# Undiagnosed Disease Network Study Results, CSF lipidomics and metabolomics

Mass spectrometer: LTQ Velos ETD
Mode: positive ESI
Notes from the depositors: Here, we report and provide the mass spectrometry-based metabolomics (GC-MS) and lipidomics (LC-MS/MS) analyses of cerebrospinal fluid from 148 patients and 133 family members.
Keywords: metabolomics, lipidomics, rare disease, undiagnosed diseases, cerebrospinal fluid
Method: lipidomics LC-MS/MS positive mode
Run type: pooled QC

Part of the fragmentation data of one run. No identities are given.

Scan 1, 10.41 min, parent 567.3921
- High, over 50%: 253.0983
- Mid, 15 to 50%: 254.0823, 236.0717, 210.0925
- Low, up to 15%: 525.6274, 491.3126, 331.8161, 328.3781, 301.0704, 274.1764, 269.0763, 179.2214, 164.8488, 157.0976

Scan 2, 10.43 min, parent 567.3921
- High, over 50%: 549.3805, 509.3218, 253.1161
- Mid, 15 to 50%: 550.4017, 507.3872, 493.1731, 491.3456
- Low, up to 15%: 548.4935, 531.1915, 523.3068, 508.4993, 482.2700, 479.3480, 437.2660

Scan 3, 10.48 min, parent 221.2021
- High, over 50%: 203.2144
- Mid, 15 to 50%: 179.1331, 175.2032
- Low, up to 15%: 204.1676, 193.1163, 165.1338, 161.0399, 151.1089, 137.0440, 135.1598, 133.1402, 113.1485, 109.1259, 95.0618

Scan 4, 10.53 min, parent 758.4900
- High, over 50%: 699.9214, 505.2343, 407.2575, 374.2086
- Mid, 15 to 50%: 758.4905, 385.2754, 184.0741, 120.9665
- Low, up to 15%: 700.9244, 357.1489, 283.2657, 281.0524, 219.1745, 133.0858

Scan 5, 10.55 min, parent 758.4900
- High, over 50%: 699.9698, 505.3089
- Mid, 15 to 50%: 741.6124, 740.5114, 702.3874, 701.1186, 699.0204, 374.1422
- Low, up to 15%: 739.4232, 723.5469, 722.6652, 697.9545, 503.1764, 281.0049

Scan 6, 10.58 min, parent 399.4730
- High, over 50%: 213.0556
- Mid, 15 to 50%: 267.1209, 199.0735
- Low, up to 15%: 311.1526, 299.1619, 225.0691, 214.0593, 209.0815, 183.0647, 146.0934, 123.0422, 109.1003, 101.0969, 100.0984

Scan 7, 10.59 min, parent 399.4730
- High, over 50%: 299.1602
- Mid, 15 to 50%: 381.2530, 376.4606
- Low, up to 15%: 382.3478, 363.3740, 353.3781, 343.3026, 341.3276, 339.2839, 311.2204, 269.2079, 267.0958, 255.2308, 199.0958

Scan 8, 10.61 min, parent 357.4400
- High, over 50%: 339.2235

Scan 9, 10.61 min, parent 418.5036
- High, over 50%: 376.4572
- Mid, 15 to 50%: 377.4606
- Low, up to 15%: 375.4505, 357.4416, 98.9755

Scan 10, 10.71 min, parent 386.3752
- High, over 50%: 369.2221
- Mid, 15 to 50%: 368.3589, 331.1842, 255.1714, 225.0718
- Low, up to 15%: 382.4265, 351.1849, 344.7187, 312.8435, 298.2610, 284.3052, 283.2268, 256.1923, 195.1842

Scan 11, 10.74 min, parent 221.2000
- High, over 50%: 203.2597
- Mid, 15 to 50%: 175.2048
- Low, up to 15%: 204.2153, 193.2337, 189.1912, 177.2291, 164.9663, 162.1083, 161.1926, 149.1836, 137.0772, 135.0715, 113.1415

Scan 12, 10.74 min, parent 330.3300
- High, over 50%: 330.3290, 313.3021
- Mid, 15 to 50%: 186.0587, 145.1047
- Low, up to 15%: 312.3210, 312.2977

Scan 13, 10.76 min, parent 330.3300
- High, over 50%: 313.3473, 312.3278

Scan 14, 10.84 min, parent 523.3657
- High, over 50%: 313.0272, 312.0242
- Low, up to 15%: 465.1564, 438.2996, 385.2945, 333.7780, 267.2720, 258.0131, 256.0175, 255.1111, 237.1025, 206.0758, 164.9208, 95.0850

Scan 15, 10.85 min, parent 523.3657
- High, over 50%: 505.2345, 312.9876, 312.0022
- Mid, 15 to 50%: 479.3810, 465.2763, 463.1531
- Low, up to 15%: 506.3146, 491.2499, 487.2539, 464.4583, 435.2516, 423.2147, 393.2391, 385.3087

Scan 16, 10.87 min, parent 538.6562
- High, over 50%: 206.1557, 146.1121
- Mid, 15 to 50%: 132.1185, 132.0964
- Low, up to 15%: 238.1823, 207.1597, 131.1124

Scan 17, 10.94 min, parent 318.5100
- High, over 50%: 318.6033
- Mid, 15 to 50%: 317.7447

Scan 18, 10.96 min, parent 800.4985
- High, over 50%: 744.4976
- Mid, 15 to 50%: 783.5892, 782.4071, 742.3708, 740.8099, 715.1204, 524.2354, 482.0845
- Low, up to 15%: 768.5090, 764.5616, 741.5881, 739.9020, 724.5226, 481.1827

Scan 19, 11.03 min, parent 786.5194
- High, over 50%: 769.6905, 768.4378, 731.3317, 701.3437, 568.4263
- Mid, 15 to 50%: 751.4744, 730.2614, 728.6648, 726.4071, 704.5693, 674.3060, 534.6899, 350.2490, 311.2999

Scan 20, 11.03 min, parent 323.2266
- High, over 50%: 323.2269
- Low, up to 15%: 305.1732, 263.1271, 235.1309, 209.0796, 182.1912, 179.1075, 168.1756, 123.0808, 123.0421, 95.0859

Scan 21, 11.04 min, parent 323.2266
- High, over 50%: 305.2216
- Mid, 15 to 50%: 265.2755, 263.1796, 209.1807, 123.0474
- Low, up to 15%: 306.2595, 291.1584, 287.2650, 281.1765, 279.1703, 277.2372, 235.2406, 223.2708, 169.1696

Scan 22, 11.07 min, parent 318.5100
- High, over 50%: 111.1278
- Mid, 15 to 50%: 255.2623
- Low, up to 15%: 301.2514, 285.2453, 245.2191, 214.2736, 148.9807, 140.1264, 133.0365, 105.1217, 97.0827, 94.1015

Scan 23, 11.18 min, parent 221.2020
- High, over 50%: 221.2031
- Low, up to 15%: 204.1634, 203.2010, 193.2020, 179.1747, 177.1546, 175.1782, 165.1783, 163.0760, 161.0890, 159.1505, 137.1538, 136.1710, 123.1370

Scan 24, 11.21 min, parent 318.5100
- High, over 50%: 318.5977
- Mid, 15 to 50%: 317.7048

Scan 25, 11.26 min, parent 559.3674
- High, over 50%: 541.2390, 503.2465
- Mid, 15 to 50%: 550.4573, 542.3380, 523.3350, 501.4358, 499.4477
- Low, up to 15%: 500.7809, 498.8059, 485.2884, 429.3123, 371.1890, 343.1885, 240.8307

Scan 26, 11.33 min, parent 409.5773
- High, over 50%: 109.0831
- Mid, 15 to 50%: 391.3999, 376.6504
- Low, up to 15%: 378.1852, 108.1099

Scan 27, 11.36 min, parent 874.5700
- High, over 50%: 857.6688, 856.6731, 800.6783, 524.3214
- Mid, 15 to 50%: 841.6719, 838.4275, 816.1434, 814.9532, 801.6591, 799.9839, 789.2676, 770.5864, 630.3347, 552.4247

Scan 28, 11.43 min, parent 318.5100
- High, over 50%: 301.2830
- Mid, 15 to 50%: 243.1600, 236.8667, 231.1623, 157.1868, 143.1103, 127.1135, 111.9887
- Low, up to 15%: 234.1982, 224.2368, 192.1227, 169.2032, 162.1731, 115.0466

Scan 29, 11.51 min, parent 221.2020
- High, over 50%: 203.1578
- Mid, 15 to 50%: 175.1174, 161.1339
- Low, up to 15%: 204.1725, 193.1551, 177.2180, 162.1068, 153.0344, 151.1451, 147.1531, 133.1348, 125.0684, 123.0748, 111.0896

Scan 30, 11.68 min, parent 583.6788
- High, over 50%: 566.3407, 565.3290, 547.2363, 525.4940, 523.2596
- Mid, 15 to 50%: 553.1700, 548.1465, 538.9498, 524.5558, 509.3828, 455.2674, 453.2659, 219.2007
- Low, up to 15%: 493.2586

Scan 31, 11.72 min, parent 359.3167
- High, over 50%: 341.3219
- Low, up to 15%: 342.1762

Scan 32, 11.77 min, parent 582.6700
- High, over 50%: 565.4129
- Mid, 15 to 50%: 564.3990, 547.2910, 546.2996, 526.2048, 525.4084, 524.4834, 523.2610, 522.3033, 498.0537, 495.3651
- Low, up to 15%: 551.3475, 539.1364, 452.3493

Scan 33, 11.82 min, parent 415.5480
- High, over 50%: 115.0363
- Low, up to 15%: 397.1777

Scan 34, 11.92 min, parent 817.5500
- High, over 50%: 632.2587, 576.2628
- Mid, 15 to 50%: 688.3744
- Low, up to 15%: 219.1741

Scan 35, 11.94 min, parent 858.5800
- High, over 50%: 841.5708, 840.5089, 781.5730, 721.6464, 661.5204
- Mid, 15 to 50%: 847.5881, 814.3494, 802.4983, 800.5437, 798.1950, 773.2717, 757.2863, 601.5171
- Low, up to 15%: 711.6929

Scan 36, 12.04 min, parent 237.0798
- High, over 50%: 219.0963
- Mid, 15 to 50%: 104.1016
- Low, up to 15%: 220.1586, 209.2038, 205.2285, 201.1637, 195.1067, 191.1994, 179.1261, 177.1769, 139.1558, 135.1250, 122.9982, 121.1506

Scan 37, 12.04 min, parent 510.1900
- High, over 50%: 239.0770, 237.0804
- Mid, 15 to 50%: 238.0811
- Low, up to 15%: 313.0974, 256.0164

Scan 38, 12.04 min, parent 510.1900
- High, over 50%: 461.1980
- Low, up to 15%: 460.5052, 239.0829, 238.1013, 237.0934

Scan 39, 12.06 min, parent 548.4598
- High, over 50%: 531.2951, 530.2070
- Mid, 15 to 50%: 513.2972, 491.2800, 490.3114, 489.1817, 488.2329, 471.3359, 463.0144, 227.9581
- Low, up to 15%: 505.1277, 473.1999, 464.1631, 460.2950

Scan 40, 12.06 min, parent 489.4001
- High, over 50%: 223.1391, 206.1122, 205.1061, 163.1175
- Mid, 15 to 50%: 429.3795, 162.1113
- Low, up to 15%: 428.3739, 222.1326, 204.1000, 192.0966, 191.1127, 164.1015, 163.0956, 136.1066

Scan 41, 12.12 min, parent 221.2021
- High, over 50%: 221.2048
- Low, up to 15%: 204.1600, 203.2578, 193.2240, 179.1647, 177.1733, 165.1365, 164.1441, 163.1395, 137.1432, 123.1456, 111.1211

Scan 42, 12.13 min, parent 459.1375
- High, over 50%: 237.0805
- Mid, 15 to 50%: 163.0613
- Low, up to 15%: 403.2333, 402.2292, 371.0668, 355.0716, 346.1667, 299.0632, 285.0114, 281.0526, 239.0961, 221.0854, 181.0725, 149.0457

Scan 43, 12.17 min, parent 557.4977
- High, over 50%: 557.4979, 257.0224

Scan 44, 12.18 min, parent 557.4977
- High, over 50%: 257.0345

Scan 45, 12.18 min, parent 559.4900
- High, over 50%: 559.4954, 259.0195
- Mid, 15 to 50%: 257.0228
- Low, up to 15%: 258.0263

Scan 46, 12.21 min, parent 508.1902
- High, over 50%: 459.1657
- Mid, 15 to 50%: 237.0776
- Low, up to 15%: 491.3568, 490.3700, 448.1184, 311.1333

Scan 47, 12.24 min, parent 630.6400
- High, over 50%: 572.6974, 253.1290
- Mid, 15 to 50%: 254.1108
- Low, up to 15%: 621.9407, 613.5428, 612.7905, 612.0212, 571.5109, 570.4243, 554.6595, 553.6234, 493.7462, 236.1547, 210.1033

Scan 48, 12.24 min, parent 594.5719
- High, over 50%: 594.5719, 275.0802
- Low, up to 15%: 276.0834

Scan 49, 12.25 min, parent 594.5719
- High, over 50%: 275.0630
- Low, up to 15%: 586.0576, 585.3168, 276.1357

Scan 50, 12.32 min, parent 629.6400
- High, over 50%: 612.4841, 611.4109, 571.3248, 253.0372
- Mid, 15 to 50%: 621.0249, 569.3544, 553.4492, 545.1135, 499.4450
- Low, up to 15%: 572.2264, 497.2759, 329.1125, 325.0099, 311.3029

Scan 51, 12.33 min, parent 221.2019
- High, over 50%: 203.1259
- Mid, 15 to 50%: 179.1051, 175.1458, 161.1581
- Low, up to 15%: 204.1951, 193.1864, 177.2050, 165.1089, 163.2069, 147.1174, 137.1013, 135.9611, 123.1525, 111.0475

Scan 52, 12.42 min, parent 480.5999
- High, over 50%: 122.0969
- Mid, 15 to 50%: 180.1249
- Low, up to 15%: 167.9939, 123.1033

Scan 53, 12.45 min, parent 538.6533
- High, over 50%: 521.3177, 520.4120, 479.1667
- Mid, 15 to 50%: 505.1303, 495.0827, 481.2693, 480.1601, 478.3079, 453.0383, 449.9976
- Low, up to 15%: 503.2111, 451.2403, 409.3010, 293.2827

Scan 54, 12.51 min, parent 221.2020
- High, over 50%: 203.2113
- Mid, 15 to 50%: 179.1421, 175.1931, 163.1785, 161.1640
- Low, up to 15%: 204.0895, 177.1952, 151.1710, 147.1310, 136.1252, 133.1673, 125.1165, 113.0416, 111.0424

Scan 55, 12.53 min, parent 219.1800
- High, over 50%: 201.1870, 191.1738, 159.0109
- Mid, 15 to 50%: 177.1279, 175.2046, 123.1520, 113.1409
- Low, up to 15%: 172.1586, 163.1682, 161.1422, 147.1586, 143.0910, 117.0844, 56.9310

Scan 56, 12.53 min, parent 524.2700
- High, over 50%: 524.2756, 258.0133
- Mid, 15 to 50%: 256.0165
- Low, up to 15%: 257.0198

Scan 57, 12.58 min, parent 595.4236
- High, over 50%: 253.0982
- Mid, 15 to 50%: 254.0815, 236.0715, 210.0922
- Low, up to 15%: 405.0055, 322.6976, 290.8974, 282.2745, 276.0876, 275.0811, 266.7689, 181.0853, 180.0825, 123.0809

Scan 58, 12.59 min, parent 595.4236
- High, over 50%: 577.4267, 537.2562, 253.0438
- Mid, 15 to 50%: 586.1005, 578.3731, 576.5781, 559.3049, 536.4067, 535.2579, 519.4174, 328.1098, 327.1912, 311.2672
- Low, up to 15%: 534.6466

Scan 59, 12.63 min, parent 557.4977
- High, over 50%: 257.0105
- Low, up to 15%: 540.4023, 258.9686, 257.9757

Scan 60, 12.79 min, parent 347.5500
- High, over 50%: 291.1277
- Mid, 15 to 50%: 329.2598
- Low, up to 15%: 330.2645, 311.3355, 292.2156, 289.2055, 287.1451, 273.2556, 235.1992

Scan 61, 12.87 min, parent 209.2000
- High, over 50%: 191.1336, 149.0449
- Mid, 15 to 50%: 192.2379, 167.1321, 152.1273, 139.1608
- Low, up to 15%: 181.1972, 163.1593, 153.1910, 151.1396, 145.0956, 135.0526, 125.1491, 124.1147

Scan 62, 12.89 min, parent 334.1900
- High, over 50%: 317.1882
- Mid, 15 to 50%: 316.1811, 257.0176, 171.0517, 169.1791, 167.0340, 149.1107, 115.1208, 113.0646, 109.1105, 101.1388, 99.0109
- Low, up to 15%: 299.1544, 157.1333

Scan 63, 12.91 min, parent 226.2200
- High, over 50%: 208.1905, 166.1022, 141.1746
- Mid, 15 to 50%: 209.2244, 168.1797
- Low, up to 15%: 190.1246, 184.1522, 165.1308, 127.1446, 124.0352

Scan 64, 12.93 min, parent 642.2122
- High, over 50%: 355.0710
- Mid, 15 to 50%: 299.0629, 237.0799
- Low, up to 15%: 633.5138, 573.4951, 490.4926, 372.6840, 359.8633, 285.0123, 281.0510, 261.0652, 185.1922, 175.2276

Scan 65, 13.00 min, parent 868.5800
- High, over 50%: 810.5707, 650.3445
- Mid, 15 to 50%: 822.5586
- Low, up to 15%: 850.4790, 838.6341, 808.3525, 783.6234, 782.5878, 726.4891, 648.4402, 620.4221, 604.3867, 588.3903, 432.2112

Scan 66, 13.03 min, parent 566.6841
- High, over 50%: 508.5470
- Mid, 15 to 50%: 549.3305, 548.3920
- Low, up to 15%: 557.7427, 531.3341, 528.1759, 523.0155, 522.2200, 509.2883, 507.2990, 506.3067, 493.2768, 481.1227, 386.7704

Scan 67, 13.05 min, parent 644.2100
- High, over 50%: 595.1064
- Mid, 15 to 50%: 627.4719, 609.1079, 447.1355, 373.0225
- Low, up to 15%: 626.4616, 594.1157, 446.3218, 371.9961, 370.9889, 357.1384, 355.0886, 224.9861, 223.1685

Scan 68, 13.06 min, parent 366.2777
- High, over 50%: 120.9906, 93.0215
- Mid, 15 to 50%: 229.1792
- Low, up to 15%: 349.2354, 348.2926, 308.1982, 307.2559, 306.1908, 257.3184, 209.1905, 110.0819

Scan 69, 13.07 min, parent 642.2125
- High, over 50%: 355.0722, 257.0223
- Mid, 15 to 50%: 590.0369, 507.6894, 332.0269, 289.8357, 281.0547, 267.8460, 255.2325, 241.1954, 203.8003, 201.8063, 167.0036, 156.1291

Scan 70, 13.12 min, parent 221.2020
- High, over 50%: 203.1401
- Mid, 15 to 50%: 179.1425, 175.2004, 163.1197, 161.1781
- Low, up to 15%: 185.1281, 165.0417, 147.1709, 137.1104, 133.1445, 125.0917, 123.0134, 113.1431, 109.0920

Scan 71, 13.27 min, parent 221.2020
- High, over 50%: 203.1922
- Mid, 15 to 50%: 204.1140, 161.1684
- Low, up to 15%: 179.2040, 151.1251, 137.0100, 136.1663, 133.1333, 113.0899

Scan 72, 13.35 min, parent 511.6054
- High, over 50%: 493.3253
- Mid, 15 to 50%: 502.8642, 494.4483, 453.2420, 451.1787, 449.5507, 437.1837, 423.2515, 397.2267, 381.1902, 325.2087
- Low, up to 15%: 452.1080, 379.2189, 339.1624

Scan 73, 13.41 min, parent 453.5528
- High, over 50%: 435.3093, 393.2369, 153.0740
- Mid, 15 to 50%: 436.3619, 395.1306, 323.1613
- Low, up to 15%: 421.4796, 417.4377, 410.2254, 409.2490, 365.2613, 302.8124, 281.1886, 154.1666

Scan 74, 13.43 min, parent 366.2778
- High, over 50%: 120.9751
- Mid, 15 to 50%: 211.1866
- Low, up to 15%: 366.2806, 229.1784, 88.9879

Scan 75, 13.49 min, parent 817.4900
- High, over 50%: 282.9932
- Mid, 15 to 50%: 557.4963, 535.4821
- Low, up to 15%: 575.4775, 547.2628, 265.0137

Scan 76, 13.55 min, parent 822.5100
- High, over 50%: 604.3646, 586.3698
- Mid, 15 to 50%: 766.5506, 368.1427
- Low, up to 15%: 805.7741, 804.9460, 765.4993, 737.4434, 601.4550, 588.4390, 548.4124, 386.1080, 382.2036, 325.1333

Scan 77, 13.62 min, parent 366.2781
- High, over 50%: 349.1471, 348.2270, 121.0414
- Mid, 15 to 50%: 307.1579, 306.1178, 229.2505, 211.1798
- Low, up to 15%: 331.2990, 320.3318, 309.2081, 294.0548, 279.3280, 265.0770, 123.1148

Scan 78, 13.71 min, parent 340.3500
- High, over 50%: 323.3057, 322.3579, 305.3127
- Mid, 15 to 50%: 304.3198
- Low, up to 15%: 303.3701, 270.2644, 269.2758, 255.2665, 213.2187, 199.1639, 198.1445, 185.2050, 125.1137, 97.0880

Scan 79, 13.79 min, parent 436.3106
- High, over 50%: 436.3117, 376.2902
- Mid, 15 to 50%: 394.3008
- Low, up to 15%: 98.9756

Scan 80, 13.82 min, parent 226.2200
- High, over 50%: 209.1835, 208.1954, 167.2076, 166.1370, 100.1263, 86.1127
- Mid, 15 to 50%: 191.2390, 150.0801, 141.1406
- Low, up to 15%: 169.2094, 142.1829, 138.1157, 128.1150, 114.1477

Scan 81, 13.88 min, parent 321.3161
- High, over 50%: 303.2944
- Low, up to 15%: 304.2704, 261.0793, 247.2571, 195.0588, 193.0624, 177.0799, 149.0947, 135.1010, 123.1169, 121.1592, 109.1415, 97.0919, 95.1311

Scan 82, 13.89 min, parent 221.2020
- High, over 50%: 203.1568
- Mid, 15 to 50%: 193.1882, 175.1310, 163.1555
- Low, up to 15%: 204.0089, 185.0973, 179.0807, 177.0779, 165.1436, 162.0708, 161.0558, 151.1681, 124.9489, 123.1314

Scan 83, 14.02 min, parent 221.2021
- High, over 50%: 203.1513
- Mid, 15 to 50%: 204.1313, 161.0703, 133.1415
- Low, up to 15%: 193.1768, 185.1944, 179.1810, 175.1080, 164.1174, 163.1940, 162.0664, 151.1791, 125.1180, 113.0586

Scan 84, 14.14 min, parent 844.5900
- High, over 50%: 788.6883, 786.6194, 626.5338
- Mid, 15 to 50%: 826.7931, 809.7708, 808.5740, 806.6747, 787.4135, 784.4232, 759.2104, 715.4973, 611.1700, 539.1961, 370.3335

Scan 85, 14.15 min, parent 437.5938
- High, over 50%: 137.1211
- Mid, 15 to 50%: 119.1030, 91.0804
- Low, up to 15%: 419.3504, 138.1575

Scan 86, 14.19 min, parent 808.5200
- High, over 50%: 808.5176
- Mid, 15 to 50%: 370.1756
- Low, up to 15%: 590.3497, 589.3467, 588.3446, 372.1812, 371.1787, 242.1609, 241.1575, 220.1788, 219.1753, 153.0112, 152.0075

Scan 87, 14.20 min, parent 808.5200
- High, over 50%: 590.3933, 589.3806
- Mid, 15 to 50%: 588.3577, 371.1887, 370.2231
- Low, up to 15%: 372.1586, 242.2097, 241.2002

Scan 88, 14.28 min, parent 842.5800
- High, over 50%: 807.7903
- Mid, 15 to 50%: 824.4478, 799.4955, 779.5106, 758.2327, 757.4221, 742.8726, 738.6484, 717.3695, 705.5624, 669.2787, 470.4356, 385.1929, 356.2240

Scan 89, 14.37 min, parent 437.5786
- High, over 50%: 420.5120, 101.0270
- Mid, 15 to 50%: 419.2371, 138.1805, 106.1292
- Low, up to 15%: 428.7055, 392.8097, 379.2093, 377.1692, 369.7087, 287.2455, 142.1559, 122.1595, 104.0856

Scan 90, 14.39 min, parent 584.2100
- High, over 50%: 239.0769, 237.0804
- Mid, 15 to 50%: 238.0808
- Low, up to 15%: 313.0968, 311.0988

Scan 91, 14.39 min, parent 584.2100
- High, over 50%: 535.1262
- Mid, 15 to 50%: 237.0401
- Low, up to 15%: 567.4702, 566.3469, 534.4995, 373.1664, 371.1650, 313.1896, 311.1310, 239.0284, 238.0803
